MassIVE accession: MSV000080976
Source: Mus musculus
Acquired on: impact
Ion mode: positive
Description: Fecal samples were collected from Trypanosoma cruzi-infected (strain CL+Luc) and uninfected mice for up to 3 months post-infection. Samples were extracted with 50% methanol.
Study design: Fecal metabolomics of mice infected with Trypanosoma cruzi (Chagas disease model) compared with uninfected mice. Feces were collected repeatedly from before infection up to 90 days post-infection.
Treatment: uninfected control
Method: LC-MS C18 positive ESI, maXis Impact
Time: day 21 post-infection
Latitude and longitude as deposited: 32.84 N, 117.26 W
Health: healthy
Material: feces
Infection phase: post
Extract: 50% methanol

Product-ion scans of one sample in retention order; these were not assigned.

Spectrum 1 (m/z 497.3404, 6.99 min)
95.091 125
99.086 123
104.112 262
107.090 126
121.108 136
124.044 131
131.076 150
147.120 145
161.135 187
164.109 251
165.095 200
184.076 999
191.105 150
205.164 178
258.120 162
277.183 129
337.256 215
479.306 137
495.309 874

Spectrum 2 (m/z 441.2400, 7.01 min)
81.076 81
93.075 77
95.092 116
107.093 74
109.105 99
119.089 100
121.106 113
123.120 62
133.105 192
143.090 72
144.086 84
145.107 95
147.121 137
149.100 981
149.135 73
150.103 110
151.079 167
159.122 90
161.138 88
163.115 90
165.095 283
173.100 63
175.079 61
175.116 196
175.151 137
187.114 76
187.151 78
189.131 999
189.163 64
190.134 106
201.101 97
201.130 82
203.112 99
203.147 254
257.079 63
423.332 67

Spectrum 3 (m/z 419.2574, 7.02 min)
95.090 122
107.090 69
109.071 57
109.106 125
123.121 97
133.104 87
135.120 70
145.105 54
147.121 71
149.100 70
151.082 50
151.115 99
159.119 56
163.154 44
169.090 47
175.150 48
181.088 74
182.061 49
187.078 44
191.074 53
193.054 50
195.103 105
197.085 999
198.087 109
199.151 50
203.108 78
205.090 69
217.087 71
219.105 80
221.083 58
231.105 122
235.099 136
237.114 85
251.131 53
275.132 49
399.329 63

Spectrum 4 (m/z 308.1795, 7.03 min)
79.059 90
91.059 100
93.076 101
95.089 91
106.069 999
107.089 50
109.106 73
118.069 80
121.105 67
129.074 50
133.105 55
146.101 64
149.029 155
149.100 51
151.114 80
159.121 73
165.128 51
242.158 50
274.182 473
275.185 99

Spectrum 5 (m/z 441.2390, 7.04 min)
95.092 248
97.104 95
107.090 177
109.105 224
119.089 130
121.102 187
123.120 168
133.105 107
135.121 203
145.102 89
147.121 172
149.101 999
149.136 183
150.096 89
151.080 321
159.123 90
161.133 220
165.063 96
165.095 624
175.117 96
175.151 193
187.153 149
189.132 363
191.109 174
203.144 135
205.128 129
227.180 95
243.212 110
425.343 146

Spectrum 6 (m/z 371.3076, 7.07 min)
81.075 233
93.074 276
95.090 544
105.074 393
107.090 617
109.105 520
119.090 456
121.105 564
131.089 206
133.105 811
135.121 742
145.105 309
147.121 999
149.101 235
149.136 763
159.121 465
161.136 685
163.152 328
173.136 271
175.152 495
187.151 419
189.168 304
201.168 357
203.146 261
203.181 217
209.156 298
215.182 626
225.167 204
229.163 278
229.199 306
235.172 362
261.186 354
275.205 270
289.217 245
321.258 220
339.273 229

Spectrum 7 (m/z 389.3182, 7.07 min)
93.074 141
95.089 215
105.074 197
107.090 292
109.105 260
119.090 216
121.105 262
133.105 359
135.121 506
145.105 152
147.120 344
149.137 437
159.120 175
161.136 387
163.152 276
173.135 182
175.152 239
177.130 125
187.151 197
189.168 157
201.167 264
203.146 122
203.184 120
209.156 123
215.183 422
229.162 157
229.198 130
235.172 147
243.214 165
261.188 250
275.203 172
289.221 124
321.260 182
339.272 171
371.296 999
372.299 265

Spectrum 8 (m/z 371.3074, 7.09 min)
81.075 484
93.075 463
95.090 629
105.074 452
107.089 812
109.105 889
115.081 221
119.090 514
121.105 999
133.105 924
135.120 955
145.105 491
147.121 935
149.101 269
149.136 851
159.121 513
161.136 893
163.152 516
173.135 258
175.151 575
177.131 359
185.136 262
187.153 422
189.167 335
201.167 550
211.152 292
215.183 768
225.168 220
229.161 262
229.198 297
235.173 287
243.215 243
261.186 473
275.203 225
321.260 381
339.268 249

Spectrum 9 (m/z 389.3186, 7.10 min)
81.075 183
93.074 146
95.090 377
105.074 255
107.089 401
109.106 309
119.089 290
121.106 384
133.105 412
135.121 583
145.104 202
147.121 562
149.136 440
159.121 277
161.136 575
163.151 308
173.137 198
175.152 272
177.132 151
187.151 226
189.167 249
201.167 341
203.183 151
211.151 155
215.182 468
229.163 154
229.198 150
235.174 141
243.213 232
261.188 272
275.203 168
289.220 180
321.260 273
339.270 268
371.296 999
372.301 262

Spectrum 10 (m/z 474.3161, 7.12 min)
81.075 72
95.086 92
99.086 93
107.088 79
117.095 115
119.090 200
121.106 81
131.074 265
135.123 141
145.106 103
147.119 150
149.098 223
151.079 92
163.152 92
165.094 284
174.092 109
181.087 113
187.114 81
187.153 115
191.111 98
194.111 116
201.099 172
203.111 76
205.127 68
215.182 84
219.148 77
223.132 106
230.119 199
235.176 85
259.141 123
438.291 999
438.789 493
439.301 208
471.340 109

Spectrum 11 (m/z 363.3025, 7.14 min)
95.056 54
123.049 999
137.065 115
149.063 414
163.078 291
166.090 58
361.085 52
361.208 67

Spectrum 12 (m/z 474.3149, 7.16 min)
93.076 83
95.089 104
105.074 119
109.104 88
117.096 120
121.105 134
131.076 199
133.104 102
135.121 87
145.075 91
145.104 100
147.120 102
149.099 192
151.080 139
153.095 72
165.095 199
170.119 93
175.136 116
187.153 78
189.098 80
189.129 101
191.109 85
194.088 75
201.098 156
203.110 86
205.129 168
223.132 105
230.116 212
249.102 68
279.137 68
290.144 83
315.231 75
438.292 999
438.791 519
471.306 70
472.348 83
